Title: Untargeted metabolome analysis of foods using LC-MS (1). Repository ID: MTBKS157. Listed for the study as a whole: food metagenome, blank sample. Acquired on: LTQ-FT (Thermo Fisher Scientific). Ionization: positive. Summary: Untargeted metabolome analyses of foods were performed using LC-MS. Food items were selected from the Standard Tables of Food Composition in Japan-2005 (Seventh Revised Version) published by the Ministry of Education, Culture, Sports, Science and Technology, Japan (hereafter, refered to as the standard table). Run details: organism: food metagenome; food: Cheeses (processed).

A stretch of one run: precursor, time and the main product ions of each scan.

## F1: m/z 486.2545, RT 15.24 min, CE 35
peaks = [(259.0690, 10000), (373.1394, 7988), (258.1271, 7896), (374.2690, 6128), (276.1930, 3938), (469.2829, 3066), (260.0900, 2698), (277.1341, 2205), (241.1725, 1838), (210.9833, 1401), (339.2410, 1388), (470.3321, 1170), (340.2142, 1168), (468.4612, 1058), (242.0538, 785), (322.3475, 773), (212.0998, 676), (226.0502, 652), (356.3031, 586), (452.3666, 572), (441.1592, 491), (389.3273, 431), (321.2105, 368), (433.9857, 352), (448.9375, 302), (477.9997, 286), (438.9537, 284), (443.1711, 248)]

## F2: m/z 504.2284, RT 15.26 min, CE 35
peaks = [(358.0736, 10000), (260.2043, 6855), (486.2511, 4199), (245.0745, 3613), (147.0163, 1384), (468.3058, 643), (487.2411, 615), (329.9891, 614), (469.3245, 537), (243.1287, 284)]

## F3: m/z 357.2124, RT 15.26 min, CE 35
peaks = [(244.1318, 10000), (211.0776, 4707), (146.9486, 2307), (183.1042, 1039), (340.2707, 849), (130.0210, 773), (259.0560, 235), (339.1544, 234)]

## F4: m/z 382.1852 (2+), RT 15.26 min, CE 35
peaks = [(373.2420, 10000), (535.3537, 7002), (229.0034, 2566), (201.1445, 2329), (616.2701, 2161), (340.0731, 1689), (364.4875, 1652), (406.3197, 1284), (596.5027, 999), (312.2861, 586), (519.2859, 577), (278.2461, 560), (517.5591, 541), (148.0122, 487), (536.3348, 468), (598.4211, 427), (374.1011, 413), (326.1136, 413), (599.2495, 255), (489.3344, 246), (468.2633, 230), (260.1024, 230), (129.9649, 212)]

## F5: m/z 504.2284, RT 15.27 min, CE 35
peaks = [(358.1209, 10000), (359.1911, 9092), (260.0986, 9058), (487.2184, 6021), (261.1084, 5815), (146.9693, 2996), (486.2060, 2749), (245.1850, 2308), (469.2321, 1941), (246.2262, 1624), (329.9032, 993), (470.2332, 914), (330.8619, 909), (148.1191, 700), (488.2051, 651), (341.1049, 499), (242.1323, 381), (243.1329, 373), (217.0205, 310), (409.3843, 308), (371.0281, 275), (372.1950, 259), (313.9640, 257), (456.3856, 230), (468.2054, 224)]

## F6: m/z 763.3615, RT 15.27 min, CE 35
peaks = [(745.5063, 10000), (665.2138, 7573), (485.4202, 6689), (614.6024, 6597), (599.5383, 5210), (746.6564, 4648), (648.5098, 3132), (616.6766, 2856), (596.5438, 2622), (536.4990, 2500), (570.1767, 2478), (535.4501, 2251), (389.0978, 1481), (616.0013, 1353), (388.2368, 1350), (540.4236, 1322), (406.8414, 1238), (450.1454, 1024), (751.8530, 959), (597.9670, 909), (561.8177, 880), (519.4409, 798), (511.4713, 783), (259.9703, 620), (598.6435, 619), (728.4455, 549), (466.8646, 494), (371.3945, 480)]

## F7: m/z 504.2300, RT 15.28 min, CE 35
peaks = [(358.0111, 10000), (260.2320, 7109), (486.1940, 3650), (245.0516, 2959), (146.9539, 1326), (329.9570, 1055), (469.2534, 824), (487.2003, 685), (468.1667, 527), (340.1656, 422), (312.9597, 261), (389.3672, 228)]

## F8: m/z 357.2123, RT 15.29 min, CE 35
peaks = [(244.1191, 10000), (211.0645, 4431), (147.0381, 2311), (183.0318, 1069), (129.9889, 858), (340.1671, 692), (339.1680, 326)]

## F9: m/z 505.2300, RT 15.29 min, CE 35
peaks = [(358.0781, 10000), (260.1417, 7456), (359.1024, 4692), (245.1558, 3655), (487.2904, 3054), (486.1957, 2878), (261.2162, 2383), (147.0146, 1934), (469.1996, 859), (329.8419, 815), (246.0902, 753), (488.2940, 668), (243.0545, 504), (468.2458, 432), (470.3310, 419), (330.7556, 365), (147.9422, 310), (340.1096, 270)]

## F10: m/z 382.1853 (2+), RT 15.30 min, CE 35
peaks = [(373.2476, 10000), (535.4236, 8970), (616.3201, 3052), (229.0215, 2705), (406.2630, 2517), (201.0836, 1907), (340.0708, 1481), (364.3976, 1432), (596.3854, 860), (278.1564, 677), (389.2206, 526), (147.9828, 513), (599.5348, 461), (326.1584, 451), (363.7681, 386), (312.0439, 383), (536.3851, 334), (468.2952, 314), (348.7166, 300), (519.4045, 300), (359.2921, 296), (598.3794, 255), (517.2159, 245)]

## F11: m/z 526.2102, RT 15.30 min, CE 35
peaks = [(282.1704, 10000), (411.2557, 8408), (509.3312, 5356), (380.2840, 1613), (394.0122, 1130), (508.6680, 1054), (467.2945, 1029), (481.3787, 916), (347.1971, 846), (398.2640, 808), (365.2391, 705), (352.1630, 344), (169.0905, 310), (286.3325, 249), (267.1344, 241), (376.2589, 204)]

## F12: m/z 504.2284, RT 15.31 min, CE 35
peaks = [(358.1455, 10000), (260.1448, 7075), (244.9586, 3440), (486.2293, 3308), (147.0125, 1198), (468.2715, 739), (469.2855, 673), (487.3329, 538), (217.1762, 447), (243.2783, 335), (329.9227, 300), (340.2198, 296)]

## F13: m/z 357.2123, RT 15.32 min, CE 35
peaks = [(244.2223, 10000), (211.0426, 4666), (147.0264, 2322), (183.1213, 1067), (129.8625, 826), (340.3023, 631), (348.0642, 278), (339.4168, 228), (258.9925, 223)]

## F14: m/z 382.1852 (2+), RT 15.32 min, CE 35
peaks = [(373.2591, 10000), (535.3854, 8809), (229.0680, 3362), (616.3312, 2874), (406.2824, 2428), (201.1412, 2175), (340.0450, 2053), (596.4075, 1833), (364.3253, 1393), (278.1416, 870), (536.3792, 779), (468.3559, 764), (312.0544, 754), (358.1543, 601), (389.1156, 482), (326.1080, 355), (517.4637, 334), (599.4614, 333), (359.2381, 326), (617.4707, 280), (374.5059, 280), (147.9948, 277), (658.2271, 260), (518.3048, 240), (485.3962, 237), (519.4275, 231), (294.4568, 211), (375.4250, 207)]

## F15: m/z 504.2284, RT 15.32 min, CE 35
peaks = [(358.0793, 10000), (260.1428, 6836), (359.1965, 4443), (244.9513, 4036), (486.2108, 3252), (261.1602, 2961), (487.1959, 2673), (147.0398, 1454), (468.7055, 860), (246.0740, 824), (469.4898, 568), (329.9835, 559), (243.0916, 426), (488.2461, 317), (331.0791, 297), (470.3116, 257), (148.1127, 221)]

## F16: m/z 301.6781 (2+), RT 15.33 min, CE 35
peaks = [(292.9254, 10000), (471.3029, 4373), (283.8933, 985), (278.6466, 724), (375.2828, 439), (131.9483, 379), (270.2605, 312), (342.3217, 242), (585.5248, 224), (228.2527, 209)]

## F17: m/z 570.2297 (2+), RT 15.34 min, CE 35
peaks = [(521.3499, 10000), (521.9564, 2529), (512.5486, 2454), (552.7787, 644), (486.8638, 629), (679.1021, 532), (561.3164, 454), (533.9841, 418), (491.8406, 400), (437.7616, 355), (903.7382, 297), (387.3596, 279), (504.1290, 271), (446.9148, 230), (456.3094, 230)]

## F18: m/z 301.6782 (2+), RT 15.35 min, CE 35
peaks = [(292.9223, 10000), (471.3439, 4373), (283.9223, 1375), (278.7423, 886), (375.3398, 731), (269.8431, 564), (132.0423, 346), (228.1967, 286), (342.2445, 279)]

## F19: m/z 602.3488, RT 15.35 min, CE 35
peaks = [(584.4658, 10000), (585.3973, 8765), (471.4190, 7407), (454.2764, 6572), (244.1145, 3940), (453.4841, 3606), (586.3619, 3525), (567.3664, 3022), (456.2617, 2781), (457.4614, 2651), (436.1880, 2534), (489.2589, 2512), (325.1295, 2335), (343.2988, 2319), (226.1656, 2109), (474.3307, 2056), (243.2048, 2012), (455.1592, 2006), (472.4938, 1996), (426.3630, 1777), (437.2468, 1732), (566.5385, 1526), (339.2542, 1459), (557.3039, 1273), (375.2679, 1169), (342.2850, 1163), (324.2019, 1033), (275.3118, 1014)]

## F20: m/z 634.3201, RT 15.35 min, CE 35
peaks = [(486.4608, 10000), (485.3892, 4038), (520.3375, 3088), (617.5654, 3020), (618.4138, 2805), (261.0893, 2678), (407.4275, 2537), (469.4290, 2468), (358.0573, 2321), (468.5341, 2231), (406.3916, 2008), (260.0903, 1477), (467.4574, 1460), (278.0780, 1445), (519.4233, 1426), (356.9734, 1237), (600.6472, 1144), (599.9943, 1060), (616.4371, 1050), (530.3450, 760), (339.0253, 759), (552.6083, 701), (279.1404, 652), (503.5206, 592), (537.1171, 537), (262.2510, 460), (608.6188, 391), (580.6707, 368)]

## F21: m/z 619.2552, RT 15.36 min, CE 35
peaks = [(486.2225, 10000), (358.1675, 1908), (553.5909, 1864), (262.0786, 1741), (245.1785, 1538), (244.2457, 1271), (472.0526, 1107), (458.4321, 1060), (469.3533, 962), (557.1966, 931), (581.0952, 892), (356.3047, 842), (601.5446, 770), (583.4830, 674), (473.2102, 645), (602.2900, 600), (329.8304, 479), (487.3947, 463), (600.1130, 413), (528.8942, 330), (242.1341, 312), (313.1965, 269), (423.4940, 237), (445.2399, 201)]

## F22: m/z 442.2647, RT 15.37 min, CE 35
peaks = [(230.1220, 10000), (213.0670, 497)]

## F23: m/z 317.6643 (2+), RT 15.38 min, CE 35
peaks = [(406.2771, 10000), (228.9706, 5410), (201.0662, 2805), (308.8668, 2771), (294.8247, 1378), (485.3283, 1052), (270.7313, 401), (300.1715, 277), (467.3698, 254), (150.0387, 236)]

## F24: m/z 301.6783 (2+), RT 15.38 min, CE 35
peaks = [(292.9440, 10000), (471.3489, 4126), (283.9459, 1278), (278.7089, 1159), (375.2518, 520), (270.0046, 476), (293.8459, 427), (261.1490, 320), (228.2970, 303), (132.0619, 280), (342.0900, 231)]

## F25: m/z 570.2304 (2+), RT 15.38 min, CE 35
peaks = [(521.4819, 10000), (512.5991, 1561), (561.5529, 914), (496.0237, 299), (455.2925, 276), (553.3052, 234), (487.1619, 208)]

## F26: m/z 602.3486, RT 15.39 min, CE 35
peaks = [(585.3863, 10000), (471.3005, 6221), (584.4943, 5850), (454.3212, 4170), (375.1206, 3877), (453.2128, 3826), (244.1173, 3083), (472.2755, 2561), (586.3668, 2209), (343.2272, 2030), (457.1943, 1992), (325.2426, 1990), (339.4155, 1936), (489.3366, 1909), (436.4170, 1807), (435.3979, 1741), (357.2570, 1703), (474.0884, 1512), (567.5750, 1394), (456.2132, 1329), (437.4207, 1290), (226.0617, 1285), (342.2227, 1233), (326.1187, 1134), (568.5523, 1061), (411.2748, 922), (358.2117, 912), (426.3342, 909)]

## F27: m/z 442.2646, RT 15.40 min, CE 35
peaks = [(230.0983, 10000), (213.1943, 493)]

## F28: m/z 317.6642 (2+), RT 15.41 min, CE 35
peaks = [(406.2718, 10000), (229.0297, 4768), (201.1345, 1981), (294.7386, 1970), (309.3038, 1533), (308.6740, 956), (485.3043, 777), (270.8678, 500), (150.0147, 384), (300.2761, 269), (261.7718, 206)]

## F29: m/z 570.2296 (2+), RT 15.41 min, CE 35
peaks = [(521.4482, 10000), (512.4908, 895), (561.2990, 698), (486.8403, 588), (562.0091, 492), (552.3552, 301), (455.2422, 285), (451.9667, 278), (403.6442, 212)]

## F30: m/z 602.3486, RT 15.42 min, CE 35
peaks = [(585.4224, 10000), (471.2692, 5747), (584.4026, 5718), (244.0483, 5210), (453.2720, 4016), (567.3937, 3364), (375.3080, 3247), (454.3144, 3145), (436.2372, 2996), (472.2780, 2465), (325.2006, 2102), (489.3685, 1982), (343.1752, 1978), (358.1408, 1835), (455.2368, 1821), (474.1844, 1615), (226.0848, 1527), (357.1730, 1527), (443.3657, 1497), (457.3116, 1472), (456.2917, 1456), (426.3081, 1317), (411.2370, 1278), (243.1682, 1255), (435.2845, 1228), (439.3230, 1201), (566.3300, 1125), (408.3314, 1033)]

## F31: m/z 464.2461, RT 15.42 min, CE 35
peaks = [(447.2545, 10000), (315.0206, 740), (243.9067, 424), (296.9674, 337), (448.2430, 329), (375.2229, 305), (370.0656, 272), (332.2006, 258)]

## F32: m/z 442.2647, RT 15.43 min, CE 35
peaks = [(230.2012, 10000), (213.1191, 615)]

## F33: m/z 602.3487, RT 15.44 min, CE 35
peaks = [(585.4330, 10000), (584.4234, 9307), (453.3445, 7178), (471.2639, 6182), (454.2776, 4919), (375.1953, 4365), (436.3440, 4277), (489.2432, 4221), (357.2505, 4055), (474.4393, 3994), (325.0876, 3745), (556.6334, 3530), (426.2747, 3489), (343.3753, 3198), (297.1473, 2976), (358.2979, 2742), (443.3433, 2546), (567.4198, 2520), (439.2283, 2371), (244.0761, 2074), (342.6995, 1888), (326.1995, 1742), (566.2536, 1733), (226.1456, 1595), (411.3787, 1594), (243.1003, 1493), (421.3406, 1387), (456.2435, 1322)]

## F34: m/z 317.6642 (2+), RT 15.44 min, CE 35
peaks = [(406.2717, 10000), (229.0722, 5835), (308.8787, 3184), (201.0472, 2917), (294.7427, 1744), (485.4737, 1439), (389.2646, 371), (270.7727, 324), (300.2358, 290), (150.0344, 246), (278.2706, 212), (529.3577, 211)]

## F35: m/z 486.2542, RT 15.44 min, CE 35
peaks = [(259.0873, 10000), (373.3166, 8472), (258.1211, 8369), (374.3112, 7393), (276.2164, 3530), (260.0806, 3459), (469.3109, 2507), (277.1540, 2112), (339.1960, 1405), (210.9981, 1259), (241.1970, 1147), (242.1540, 1104), (468.3953, 758), (477.9715, 726), (470.3438, 688), (372.2489, 684), (226.1376, 663), (223.1660, 643), (399.9408, 615), (227.1629, 591), (211.9765, 528), (450.6910, 526), (438.9919, 389), (355.2725, 373), (452.3350, 348), (340.1282, 315), (388.9858, 313), (434.4707, 299)]

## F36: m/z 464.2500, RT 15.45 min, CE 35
peaks = [(447.2673, 10000), (350.3021, 609), (446.2414, 383), (315.2321, 359), (448.4131, 283), (349.2889, 256), (365.9011, 202)]

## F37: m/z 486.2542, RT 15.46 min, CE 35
peaks = [(373.2152, 10000), (258.0989, 7656), (259.0948, 5815), (276.2457, 3225), (468.2460, 2937), (240.9839, 1510), (211.1765, 1247), (339.3025, 1075), (371.2748, 832), (469.4312, 672), (321.2879, 434), (213.2325, 388), (226.1179, 345), (440.4831, 313), (451.4370, 310), (223.0763, 302), (450.3202, 288), (383.2992, 242), (212.0962, 230), (399.2302, 209)]

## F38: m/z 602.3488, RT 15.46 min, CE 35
peaks = [(585.4106, 10000), (453.3245, 7822), (584.4099, 7544), (244.2080, 6416), (454.1889, 5981), (471.4308, 5835), (375.2657, 5723), (567.5483, 4478), (436.3597, 3489), (357.2938, 3464), (474.3215, 3438), (324.3231, 2820), (343.2565, 2759), (439.1446, 2688), (411.3510, 2600), (325.2584, 2263), (226.1140, 2227), (443.4498, 2130), (489.3997, 2006), (566.5466, 1995), (426.3271, 1975), (435.5115, 1726), (339.1752, 1642), (261.1294, 1561), (342.3906, 1304), (484.4318, 1271), (310.2299, 1263), (565.8760, 1158)]

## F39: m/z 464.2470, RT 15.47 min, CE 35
peaks = [(447.2806, 10000), (446.1513, 571), (350.3830, 494), (315.2464, 419), (448.3538, 400), (244.0744, 310), (375.3590, 217)]

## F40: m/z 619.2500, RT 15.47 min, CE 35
peaks = [(486.2143, 10000), (358.0751, 4443), (601.1926, 3523), (262.1322, 2196), (375.1635, 1770), (313.3601, 1631), (244.8743, 1597), (469.1992, 1520), (458.3138, 1072), (427.1142, 941), (473.2098, 939), (487.2341, 753), (530.3665, 693), (602.4576, 687), (468.1472, 657), (356.9995, 607), (341.2161, 596), (504.1907, 540), (242.3016, 527), (329.8906, 512), (581.1063, 502), (439.1419, 487), (434.6990, 450), (472.3398, 282), (582.9261, 276), (553.1426, 257), (355.3733, 257)]

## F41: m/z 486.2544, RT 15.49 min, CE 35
peaks = [(373.3036, 10000), (258.1396, 8818), (259.2126, 5068), (276.1751, 4094), (468.3047, 2213), (241.0874, 1912), (211.1146, 718), (339.4163, 657), (226.1013, 627), (469.3181, 594), (321.3189, 522), (371.2350, 319), (338.8050, 313), (357.2542, 258), (183.0674, 253), (356.2235, 211)]

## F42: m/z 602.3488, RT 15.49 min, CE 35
peaks = [(585.4996, 10000), (471.3687, 6602), (453.3499, 6567), (584.4290, 6084), (454.2410, 5371), (244.0689, 5171), (375.2615, 4146), (343.2871, 3752), (489.3810, 3723), (474.2562, 3594), (436.3933, 2869), (566.3824, 2747), (325.2726, 2734), (443.2494, 2401), (435.4732, 2388), (225.9536, 2255), (426.3597, 1997), (556.4158, 1927), (439.1803, 1849), (567.4641, 1793), (408.2503, 1566), (357.3787, 1398), (342.3763, 1284), (309.1311, 1205), (324.3583, 1152), (297.2803, 1140), (456.1863, 1113), (243.2276, 1100)]

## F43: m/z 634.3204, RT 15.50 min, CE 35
peaks = [(486.3017, 10000), (520.4398, 5620), (407.4023, 3835), (617.4259, 3420), (356.9840, 3096), (485.4459, 2798), (261.1813, 2632), (468.4114, 2440), (618.3880, 2211), (278.0717, 1421), (597.4191, 1377), (503.5403, 1365), (625.8183, 1252), (215.1354, 1030), (614.9356, 938), (451.1208, 919), (390.2394, 897), (600.3614, 826), (406.7380, 776), (260.2978, 764), (469.3282, 666), (519.2158, 638), (562.5291, 626), (405.8681, 617), (358.4053, 602), (588.9878, 594), (504.1841, 551), (587.4208, 548)]

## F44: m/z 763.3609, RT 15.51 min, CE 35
peaks = [(746.4435, 10000), (745.5060, 6553), (616.4545, 4839), (519.3969, 4680), (485.2820, 4443), (666.3420, 3511), (648.4256, 3396), (389.2222, 2898), (599.4106, 2817), (617.3787, 2607), (600.4699, 2396), (486.5143, 2262), (649.5478, 2139), (710.5962, 2037), (520.4587, 1832), (467.6884, 1621), (598.4225, 1360), (614.5552, 1324), (468.4705, 1293), (358.1635, 1221), (596.1290, 1171), (714.9500, 1166), (245.2571, 1105), (677.2049, 1013), (537.5352, 917), (728.6793, 900), (727.8293, 874), (579.4498, 864)]

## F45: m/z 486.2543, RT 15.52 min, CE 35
peaks = [(373.2057, 10000), (258.1264, 7764), (259.1758, 5620), (276.1524, 3254), (468.2816, 1842), (241.1457, 1736), (339.1976, 1414), (210.9449, 733), (226.0750, 541), (321.2974, 496), (469.2902, 472), (371.3994, 379), (357.3262, 329), (440.4134, 325), (356.1307, 280), (349.3633, 257), (213.0079, 241), (477.1800, 226)]

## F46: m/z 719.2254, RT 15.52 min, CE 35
peaks = [(621.4044, 10000), (474.2367, 4797), (346.3779, 1696), (345.6579, 1421), (701.2870, 1186), (684.2560, 1075), (702.3903, 867), (603.2628, 792), (572.2281, 789), (443.2147, 724), (444.2131, 697), (276.2091, 635), (586.2581, 544), (328.2118, 510), (604.3010, 470), (589.6102, 333), (585.5104, 327), (568.3206, 218)]

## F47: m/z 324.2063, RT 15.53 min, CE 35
peaks = [(268.1531, 10000), (212.1524, 514)]

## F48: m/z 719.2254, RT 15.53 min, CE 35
peaks = [(621.3953, 10000), (474.2714, 6074), (622.3030, 3145), (684.1024, 2561), (701.2596, 2197), (603.3372, 2076), (346.2788, 1948), (572.1502, 1805), (276.1599, 1539), (475.2162, 1467), (702.3777, 1130), (443.4136, 762), (328.2563, 721), (604.2115, 632), (444.1462, 596), (648.0771, 461), (573.0550, 401), (277.0677, 392), (318.1301, 377), (586.3980, 373), (685.4258, 367), (703.4789, 364), (605.3210, 319), (544.3614, 316), (491.4856, 310), (588.5379, 284), (457.0139, 257), (476.0738, 220)]

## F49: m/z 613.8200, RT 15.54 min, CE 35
peaks = [(595.4225, 10000), (569.2907, 5996), (596.3860, 4929), (515.5756, 4912), (520.9000, 4053), (525.8792, 3564), (525.1041, 3333), (461.9779, 3247), (567.4843, 3208), (568.5054, 2910), (586.9144, 2693), (565.5013, 2666), (491.5712, 2505), (556.2101, 2458), (440.3177, 2423), (514.7244, 2308), (597.4295, 2131), (482.9891, 2026), (484.2833, 1980), (518.0788, 1968), (438.3572, 1927), (555.0793, 1779), (576.9678, 1757), (532.6009, 1682), (497.2479, 1506), (570.3861, 1494), (588.3763, 1470), (423.2026, 1339)]

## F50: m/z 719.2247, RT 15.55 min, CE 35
peaks = [(621.3390, 10000), (474.2893, 6069), (603.3210, 1879), (684.4139, 1659), (701.3702, 1342), (702.2380, 1292), (346.1708, 1281), (586.2841, 1090), (572.2409, 843), (276.1822, 738), (683.6935, 649), (700.6840, 624), (258.9876, 569), (329.2836, 541), (587.2426, 517), (328.2967, 378), (568.3268, 359), (443.0010, 354), (604.4495, 345), (567.2692, 302), (345.1392, 285), (646.5069, 269), (666.2225, 258), (443.9546, 253), (585.2983, 253), (691.6696, 242), (589.5732, 232), (423.2691, 230)]

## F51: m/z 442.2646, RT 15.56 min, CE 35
peaks = [(230.1293, 10000), (231.0630, 2461), (213.0804, 566)]
